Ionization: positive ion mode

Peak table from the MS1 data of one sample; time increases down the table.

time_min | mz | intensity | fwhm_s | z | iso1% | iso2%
16.89 | 599.515 | 1.7e2 | 14 | - | - | -
16.89 | 657.557 | 1.4e2 | 9 | - | - | -
16.89 | 670.574 | 1.3e2 | 4 | - | - | -
16.89 | 357.266 | 1.2e2 | 18 | - | - | -
16.89 | 496.462 | 1.2e2 | 3 | - | - | -
16.89 | 478.418 | 1.2e2 | 6 | - | - | -
16.89 | 714.610 | 1.2e2 | 3 | - | - | -
16.89 | 502.418 | 1.1e2 | 8 | - | - | -
16.89 | 683.578 | 1.1e2 | 2 | - | - | -
16.89 | 419.340 | 7.4e1 | 6 | - | - | -
16.89 | 511.392 | 7.0e1 | 6 | - | - | -
16.89 | 389.294 | 5.2e1 | 5 | - | - | -
16.90 | 555.470 | 1.6e2 | 3 | - | - | -
16.90 | 468.411 | 1.6e2 | 5 | - | - | -
16.90 | 441.372 | 1.5e2 | 11 | - | - | -
16.90 | 567.477 | 1.4e2 | 4 | - | - | -
16.90 | 677.602 | 1.2e2 | 3 | - | - | -
16.90 | 582.490 | 1.1e2 | 5 | - | - | -
16.90 | 751.520 | 4.5e1 | 6 | - | - | -
16.90 | 774.606 | 4.4e1 | 4 | - | - | -
16.90 | 934.740 | 4.4e1 | 5 | - | - | -
16.90 | 648.602 | 1.6e2 | 10 | - | - | -
16.90 | 628.532 | 1.5e2 | 4 | - | - | -
16.90 | 541.449 | 1.5e2 | 9 | - | - | -
16.90 | 566.556 | 1.4e2 | 6 | - | - | -
16.90 | 687.586 | 1.1e2 | 13 | - | - | -
16.90 | 747.575 | 7.0e1 | 7 | - | - | -
16.90 | 420.355 | 4.7e1 | 6 | - | - | -
16.91 | 401.291 | 1.7e2 | 82 | 1 | 33 | -
16.91 | 542.443 | 1.6e2 | 11 | - | - | -
16.91 | 698.606 | 1.3e2 | 30 | - | - | -
16.91 | 452.402 | 1.2e2 | 7 | - | - | -
16.91 | 711.617 | 9.8e1 | 3 | - | - | -
16.91 | 681.584 | 9.0e1 | 8 | - | - | -
16.91 | 381.321 | 8.7e1 | 13 | - | - | -
16.91 | 448.382 | 8.0e1 | 5 | - | - | -
16.91 | 394.338 | 7.4e1 | 9 | - | - | -
16.91 | 291.254 | 4.6e1 | 3 | - | - | -
16.92 | 655.551 | 1.5e2 | 4 | - | - | -
16.92 | 546.483 | 1.4e2 | 8 | - | - | -
